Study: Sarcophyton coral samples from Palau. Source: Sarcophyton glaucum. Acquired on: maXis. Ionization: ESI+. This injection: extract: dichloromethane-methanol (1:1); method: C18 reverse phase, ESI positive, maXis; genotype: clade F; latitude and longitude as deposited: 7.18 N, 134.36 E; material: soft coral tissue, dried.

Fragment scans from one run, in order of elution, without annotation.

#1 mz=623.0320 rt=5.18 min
289.9298	5
331.9425	7
351.9518	6
353.9470	4
393.9637	16
413.9708	10
415.9666	9
455.9825	12
457.9782	5
475.9891	17
477.9847	31
540.0046	83
541.0070	9
558.0150	25
623.0319	100

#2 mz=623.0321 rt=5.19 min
274.9194	4
289.9299	6
290.9139	4
331.9428	10
351.9503	7
353.9456	4
393.9634	19
395.9591	4
413.9699	12
415.9658	12
455.9824	17
457.9764	5
475.9901	18
477.9852	35
540.0042	89
541.0076	9
558.0153	28
623.0323	100

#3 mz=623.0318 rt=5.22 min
289.9284	7
291.9247	4
331.9425	10
351.9496	7
353.9471	4
393.9629	20
413.9690	13
415.9652	12
455.9823	17
457.9766	6
475.9900	18
477.9863	32
478.9828	4
540.0042	84
541.0064	10
558.0155	29
559.0189	4
623.0317	100

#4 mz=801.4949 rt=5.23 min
160.0924	2
287.2265	2
327.2133	3
339.1812	3
363.1801	2
427.2004	2
467.2766	5
468.2677	3
483.2744	4
484.2662	3
485.2825	46
486.2885	14
487.2871	3
783.4845	4
784.4951	2
798.4721	3
799.4803	19
801.4953	100

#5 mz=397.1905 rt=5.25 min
107.0539	8
117.0406	11
119.0565	14
133.0728	11
135.0508	11
135.0905	8
145.0738	7
146.0771	6
157.0798	8
173.0735	6
185.1089	7
213.1057	5
337.1674	100
338.1699	16
339.1789	14
341.1949	10
359.2452	5
397.1933	36

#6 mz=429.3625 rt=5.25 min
70.0268	8
84.0433	8
107.0523	5
109.0706	5
112.0439	7
116.0398	30
129.0734	100
130.0593	5
130.0753	10
147.0865	20
155.0563	7
158.0559	6
343.1840	5
380.3104	5
398.3143	6
411.3487	9
427.2411	5
429.3629	42

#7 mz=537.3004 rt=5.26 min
107.0522	4
131.0561	3
157.0773	3
160.0735	3
183.0947	3
241.0496	3
243.1542	3
295.0548	3
337.1305	3
339.1878	3
348.1547	3
372.1855	3
403.1776	3
420.2967	3
447.1277	3
459.2379	3
495.3332	3
537.2994	100

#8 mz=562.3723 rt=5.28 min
86.0605	1
104.0748	57
105.0781	3
132.0740	23
133.0772	2
178.0851	9
562.3722	100

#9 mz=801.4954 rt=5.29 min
339.1811	2
468.2765	1
483.2661	1
485.2850	19
486.2885	6
487.2907	1
798.4668	1
799.4802	4
801.4951	100

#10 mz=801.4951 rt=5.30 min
339.1824	2
340.1864	1
468.2817	1
483.2702	1
485.2834	24
486.2879	8
487.2946	1
783.4869	1
784.4839	1
798.4696	1
799.4791	3
801.4950	100

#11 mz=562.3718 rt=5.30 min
86.0604	3
104.0748	73
105.0792	5
132.0738	27
178.0854	11
179.0886	2
242.1072	1
378.2190	1
409.2215	2
562.3715	100

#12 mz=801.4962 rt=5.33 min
339.1844	2
467.2711	1
468.2797	1
483.2690	2
484.2678	1
485.2833	32
486.2881	9
487.2893	1
783.4814	2
784.4789	1
799.4809	3
801.4956	100

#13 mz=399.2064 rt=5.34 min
109.0698	1
121.0718	1
131.0568	1
159.0901	1
337.1663	2
338.1689	1
339.1822	24
340.1854	5
341.1859	1
397.1898	7
399.2065	100

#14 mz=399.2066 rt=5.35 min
109.0702	1
121.0705	1
159.0911	1
337.1652	1
339.1822	24
340.1855	5
341.1878	1
397.1897	1
399.2060	100

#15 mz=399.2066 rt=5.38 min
109.0709	1
121.0704	1
157.0773	1
159.0927	1
339.1821	26
340.1851	4
341.1896	1
399.2063	100

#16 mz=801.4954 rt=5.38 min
339.1839	2
467.2709	1
468.2793	2
485.2837	30
486.2872	9
487.2908	1
783.4861	2
784.4843	1
799.4751	1
801.4952	100

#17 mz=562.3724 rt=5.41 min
86.0608	2
104.0749	71
105.0782	4
132.0738	23
133.0761	2
562.3722	100

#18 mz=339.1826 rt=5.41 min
81.0358	2
109.0342	2
109.0710	1
129.0406	1
133.0720	2
139.0828	2
145.9418	1
159.0542	1
176.0588	1
181.0775	2
183.0929	2
245.1370	2
337.1657	19
339.1818	100

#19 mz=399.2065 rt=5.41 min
107.0545	2
115.9298	2
131.0571	2
149.0706	2
175.0517	2
187.1303	1
329.1773	1
337.1671	3
339.1833	29
340.1888	5
341.1884	3
343.1764	1
355.1429	2
357.1932	2
379.3104	1
391.1731	2
397.1933	4
399.2064	100

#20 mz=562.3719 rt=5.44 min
86.0610	2
104.0749	59
105.0782	3
132.0737	22
133.0781	2
251.1089	2
365.1889	2
409.2240	5
562.3713	100

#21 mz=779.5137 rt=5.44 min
135.0869	21
153.1017	16
175.0524	100
213.0742	12
215.0876	11
259.1538	37
399.2061	15
400.2110	11
415.2200	21
433.2326	61
434.2325	13
449.2994	25
451.2427	34
452.2431	15
689.4593	17
707.4695	34
708.4680	11
725.4767	17

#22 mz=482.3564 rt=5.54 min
86.0613	12
104.0748	100
105.0782	7
124.9709	24
166.0392	3
184.0511	87
185.0547	5
482.3562	56

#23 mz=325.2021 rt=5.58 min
107.0529	4
137.0338	7
145.0738	4
180.0765	6
189.0817	7
229.0870	4
233.0820	6
240.0895	5
241.0973	11
243.0836	6
248.1073	9
249.1049	7
255.0929	6
264.1007	7
271.1089	4
294.1140	7
301.1237	4
325.2015	100

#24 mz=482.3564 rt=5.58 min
86.0613	14
104.0748	100
105.0781	11
124.9706	24
166.0378	3
180.0751	2
184.0509	92
185.0539	6
189.0840	2
322.1937	2
341.1662	2
359.1794	4
482.3566	48

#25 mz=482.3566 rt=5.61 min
86.0619	11
100.0763	3
104.0743	100
105.0772	6
124.9707	21
154.9870	4
166.0393	6
180.0737	3
184.0515	91
185.0542	10
189.0826	5
244.1497	3
341.1684	4
359.1765	6
360.1842	3
366.2319	5
464.3459	4
482.3559	54

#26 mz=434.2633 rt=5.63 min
124.0065	2
125.0155	2
130.0011	5
144.0557	3
152.0422	4
160.0948	2
166.0589	14
167.0644	2
234.1283	19
235.1334	3
302.1954	7
303.2047	2
354.2657	3
370.2625	44
371.2651	10
372.2725	2
419.2357	3
434.2639	100

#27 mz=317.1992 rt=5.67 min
105.0381	99
107.0534	71
119.0559	57
121.0717	62
123.0508	57
131.0570	92
133.0733	79
143.0577	79
145.0738	93
147.0901	100
155.0606	50
157.0762	77
159.0915	93
161.0719	57
171.0944	51
173.0735	52
185.1103	62
197.1104	53

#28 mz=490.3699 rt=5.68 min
86.0616	1
104.0749	51
105.0785	4
132.0737	19
133.0766	2
490.3701	100

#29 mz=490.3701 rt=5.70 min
86.0612	2
104.0746	71
105.0785	4
132.0737	23
133.0770	2
490.3698	100

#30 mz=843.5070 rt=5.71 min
339.1852	2
467.2726	1
527.2964	16
528.2989	6
529.3055	1
783.4822	1
784.4891	1
799.5192	1
825.5021	1
826.5081	1
841.4942	1
843.5071	100

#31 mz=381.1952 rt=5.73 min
105.0390	22
107.0552	11
117.0400	9
119.0564	12
131.0571	16
133.0734	34
143.0594	10
145.0745	13
147.0532	10
157.0759	13
159.0940	27
169.0773	12
185.1081	10
211.1280	10
321.1702	79
322.1744	12
339.1823	16
381.1942	100

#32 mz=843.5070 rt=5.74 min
339.1825	2
467.2696	1
509.2855	1
510.2947	1
527.2961	17
528.2967	6
529.3021	1
783.4844	2
784.4858	1
799.5226	1
825.4964	1
841.4879	2
843.5067	100

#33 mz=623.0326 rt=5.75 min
154.9855	5
252.9710	5
289.9301	5
290.9146	4
331.9425	8
351.9494	7
393.9626	16
413.9697	12
415.9660	11
455.9830	15
457.9789	4
475.9895	17
477.9850	28
540.0038	74
541.0071	10
558.0151	25
623.0316	100

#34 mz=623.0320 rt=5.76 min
154.9855	6
234.9598	4
252.9706	6
289.9311	5
331.9435	8
351.9507	5
373.9546	4
393.9618	15
413.9704	11
415.9664	11
455.9813	14
457.9778	4
475.9892	15
477.9853	27
540.0039	79
541.0058	8
558.0145	23
623.0318	100

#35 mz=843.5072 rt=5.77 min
339.1820	2
467.2714	2
509.2830	3
510.2926	2
527.2955	40
528.2987	14
529.3066	2
783.4799	1
825.4946	3
826.4986	2
841.4980	1
843.5066	100

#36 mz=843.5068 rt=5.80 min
339.1823	2
467.2689	2
509.2831	5
510.2914	4
511.2980	1
527.2957	43
528.2991	13
529.3011	3
783.4893	1
825.4948	4
826.5015	2
841.4928	1
843.5067	100

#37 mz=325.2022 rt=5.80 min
93.0369	5
119.0572	6
121.0696	7
135.0889	5
136.9012	5
145.0722	6
147.0866	5
149.1086	5
157.0764	7
171.0868	6
185.1096	10
189.0811	7
223.1283	6
243.0348	6
275.1330	5
281.0352	5
282.3005	8
325.2005	100

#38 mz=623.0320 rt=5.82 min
269.9211	4
289.9291	4
331.9424	9
351.9507	6
353.9450	4
393.9635	17
413.9701	11
415.9652	11
455.9825	15
457.9793	4
475.9891	17
477.9849	31
540.0038	81
541.0056	8
558.0143	26
623.0320	100

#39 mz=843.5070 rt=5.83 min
339.1818	1
467.2737	1
509.2822	1
510.2925	1
527.2964	21
528.2996	7
529.2975	1
783.4885	1
784.4809	1
825.5026	1
826.4974	1
841.4873	2
843.5073	100

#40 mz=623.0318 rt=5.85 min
289.9295	5
331.9436	9
333.9408	4
351.9505	4
393.9626	15
413.9708	10
415.9646	11
455.9821	14
457.9770	5
475.9889	17
477.9848	27
540.0035	78
541.0074	7
558.0148	24
623.0322	100

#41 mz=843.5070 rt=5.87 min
339.1823	1
467.2719	2
527.2961	19
528.2995	7
529.2997	1
783.4851	1
825.5020	1
826.5068	1
841.4918	1
843.5068	100

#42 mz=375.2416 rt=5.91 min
93.0352	5
107.0564	5
145.0728	5
157.0724	4
161.0719	4
163.0893	4
171.0957	7
175.1264	6
183.0967	6
201.1059	5
291.0384	4
294.2631	9
298.0473	16
306.0622	6
307.0578	8
313.0738	10
373.1938	8
375.2419	100

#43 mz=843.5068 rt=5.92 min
339.1831	1
467.2725	2
510.2933	1
527.2962	25
528.2991	8
529.3012	2
783.4852	1
825.5001	1
826.4990	1
841.4931	1
843.5070	100

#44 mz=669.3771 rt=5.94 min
339.1824	12
340.1854	2
353.1628	85
354.1663	18
355.1782	2
669.3774	100

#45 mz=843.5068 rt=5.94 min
339.1833	2
467.2723	2
468.2758	1
509.2850	1
510.2942	1
527.2953	29
528.2993	9
529.3004	2
783.4842	1
825.4959	2
826.4985	1
843.5067	100

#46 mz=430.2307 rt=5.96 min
121.0699	14
133.0744	15
135.0886	24
175.0519	17
233.1007	41
242.1075	100
251.1149	16
329.1664	22
347.1775	37
355.1474	16
358.1829	17
373.1583	16
382.2085	15
391.1805	16
391.2126	49
391.7146	21
400.2185	45
400.7212	26

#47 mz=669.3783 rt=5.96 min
147.9861	6
337.1705	4
339.1806	21
340.1854	4
353.1617	63
354.1673	13
355.1719	9
519.1559	4
520.1677	3
521.1740	5
522.1771	4
535.1801	4
549.1769	7
558.1417	4
579.1830	4
622.0278	5
653.3779	12
669.3771	100

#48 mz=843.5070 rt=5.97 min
339.1840	1
467.2721	2
468.2761	1
509.2849	1
510.2919	2
527.2958	29
528.2993	10
529.3043	2
783.4841	1
825.4968	3
826.4974	2
843.5072	100

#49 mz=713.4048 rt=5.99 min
337.1671	2
339.1823	9
340.1860	2
397.1909	100
398.1944	25
399.1984	4
713.4042	72

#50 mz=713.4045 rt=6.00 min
337.1655	3
339.1823	9
340.1834	3
397.1910	100
398.1946	23
399.1984	3
713.4047	56

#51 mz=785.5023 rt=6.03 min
121.0701	8
135.0894	22
149.1061	12
175.0521	19
189.0695	8
213.1465	9
217.1750	9
465.2576	9
467.2729	26
468.2808	8
485.2762	15
503.2750	18
504.2791	10
689.4542	10
707.4678	17
708.4828	13
782.4755	25
783.4857	100

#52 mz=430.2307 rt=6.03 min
133.0729	14
135.0894	15
137.0319	14
175.0504	16
183.0817	13
209.0812	11
233.1016	49
242.1067	100
243.1134	11
251.1147	16
262.1277	13
272.1185	13
329.1649	13
347.1794	37
365.1907	10
369.2300	11
391.1684	20
391.2129	17

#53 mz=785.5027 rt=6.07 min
107.0526	8
135.0890	18
147.0900	7
153.1013	7
175.0514	13
217.1770	6
259.1532	10
431.2877	7
463.2054	13
467.2719	50
468.2749	20
503.2769	13
689.4587	7
707.4664	17
708.4702	9
782.4733	6
783.4825	100
785.4956	18

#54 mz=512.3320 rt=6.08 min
71.0462	7
75.0066	20
85.0655	19
88.0046	50
98.9513	100
99.0828	5
106.0181	35
113.1024	4
127.1179	4
154.9846	60
172.9977	39
185.9949	12
327.3148	35
328.3177	9
402.2545	9
407.2850	13
425.2955	22
426.2980	6

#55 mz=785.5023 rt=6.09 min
175.0518	3
319.2132	2
339.1829	4
467.2721	100
468.2759	30
469.2796	7
782.4717	3
783.4844	90
785.4924	13

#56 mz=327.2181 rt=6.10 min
91.0229	6
105.0362	6
107.0521	6
109.0698	6
117.0394	5
119.0560	5
123.0496	5
133.0728	6
135.0863	7
143.0592	7
145.0731	8
159.0894	5
161.1064	7
199.1265	9
253.1794	5
281.1809	5
325.1993	15
327.2173	100

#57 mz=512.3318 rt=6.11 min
75.0076	14
85.0662	22
88.0051	50
98.9510	100
106.0186	30
154.9852	77
172.9978	44
185.9930	26
292.2872	10
306.3045	13
324.3138	14
327.3153	38
328.3157	9
338.2965	13
402.2515	14
407.2845	12
425.2964	29
478.3238	12

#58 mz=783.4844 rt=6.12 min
135.0905	4
175.0528	8
213.0736	3
259.1517	3
339.1786	4
465.2562	8
467.2725	85
468.2739	29
469.2839	9
485.2704	3
503.2762	3
689.4553	3
693.3509	3
707.4718	6
708.4875	3
725.4766	3
781.4684	27
783.4841	100

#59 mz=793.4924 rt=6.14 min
109.0706	14
135.0887	17
153.1020	22
184.0510	44
217.1754	14
437.2276	21
447.2119	33
448.2105	11
449.2243	33
450.2307	14
465.2223	100
466.2249	25
467.2368	15
653.3853	12
721.4521	25
722.4501	11
739.4637	14
740.4630	11

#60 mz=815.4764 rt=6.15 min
135.0889	2
191.1572	2
227.0897	2
241.1400	2
319.1485	1
327.2166	2
353.1987	2
416.1278	2
416.2257	2
416.7158	1
468.2766	2
485.2827	14
486.2892	8
487.2948	2
797.4706	2
812.4982	2
813.4770	8
815.4827	100

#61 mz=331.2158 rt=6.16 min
107.0544	16
131.0580	15
133.0726	15
143.0587	18
145.0747	35
147.0898	21
155.0597	14
157.0764	22
159.0924	58
171.0939	14
173.1086	13
183.0946	24
197.1109	36
199.1279	24
211.1281	17
253.1788	81
271.1900	100
272.1925	17

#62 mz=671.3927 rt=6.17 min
339.1814	14
340.1863	3
341.1947	3
353.1639	11
353.1985	57
354.1653	2
354.2016	14
355.1789	31
356.1824	7
357.1579	2
357.1910	2
369.1904	3
613.3447	2
653.3837	10
654.3860	5
655.3843	2
669.3766	37
671.3919	100

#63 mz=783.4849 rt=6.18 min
339.1816	3
465.2573	2
467.2725	27
468.2755	9
469.2789	2
713.4033	1
781.4688	2
783.4844	100

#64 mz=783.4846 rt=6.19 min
319.2139	1
339.1824	4
340.1857	1
465.2592	1
467.2726	33
468.2755	10
469.2792	2
713.4024	1
781.4642	2
783.4844	100

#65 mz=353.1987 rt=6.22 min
107.0573	1
109.0332	1
109.0702	1
121.0736	1
133.0747	2
135.0891	1
145.0718	1
157.0756	2
159.0931	1
161.1079	1
167.0650	1
179.1170	1
180.1249	1
195.0798	1
203.0759	1
319.1115	1
337.1279	1
353.1984	100

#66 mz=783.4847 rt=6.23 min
133.0729	1
137.0341	2
201.0702	1
299.1889	2
317.1979	1
319.2136	2
339.1806	3
353.1960	1
355.2151	1
434.3314	2
465.2554	20
466.2619	6
467.2726	26
468.2764	10
469.2842	2
714.4050	1
781.4699	30
783.4849	100

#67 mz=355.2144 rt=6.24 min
107.0521	1
131.0578	1
135.0893	1
137.0335	1
143.0611	1
157.0768	1
159.0937	1
167.0448	1
173.1070	1
175.0858	1
175.1268	1
197.1127	1
199.0438	1
199.0892	1
211.1289	1
230.1218	1
353.1980	14
355.2140	100

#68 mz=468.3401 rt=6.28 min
98.9512	2
154.9852	6
294.3024	100
295.3058	21
296.3088	2
312.3137	24
313.3169	5
392.2840	5
448.3126	5
466.3244	7

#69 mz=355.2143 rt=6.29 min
107.0528	6
117.0420	6
118.9877	10
135.0903	5
145.0717	6
148.9919	9
149.1070	5
159.0897	10
165.1039	6
169.0770	6
183.0938	11
187.0886	5
230.1237	12
243.1068	7
310.3380	11
353.1613	9
353.1982	69
355.2133	100

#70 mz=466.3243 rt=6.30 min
84.0450	2
98.9509	2
154.9852	6
294.3022	100
295.3059	26
296.3074	2
312.3139	25
313.3183	7
392.2839	6
448.3121	5
466.3239	9

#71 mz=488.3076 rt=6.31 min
120.9384	4
133.0743	3
135.0869	3
145.9761	3
176.9690	29
194.9827	5
207.1130	3
266.9259	3
294.3015	3
365.2960	4
427.2499	6
445.2624	100
446.2666	25
447.2741	14
448.2786	3
485.3060	6
486.3097	5
488.3060	14

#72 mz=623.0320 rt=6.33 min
289.9301	5
331.9420	8
351.9505	7
393.9627	15
413.9704	10
415.9660	10
455.9822	14
457.9786	5
475.9896	15
477.9845	30
478.9879	4
540.0035	79
541.0063	9
558.0140	27
623.0317	100

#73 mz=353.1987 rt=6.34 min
104.0736	5
107.0525	2
135.0877	2
136.9054	2
145.0784	2
165.0691	2
184.0485	3
185.9348	2
197.0263	2
198.1187	2
232.1193	2
259.0705	2
315.1544	3
353.1988	100

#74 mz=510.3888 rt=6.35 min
86.0614	12
104.0748	100
105.0781	7
124.9707	22
166.0384	4
184.0511	80
185.0547	6
510.3882	54
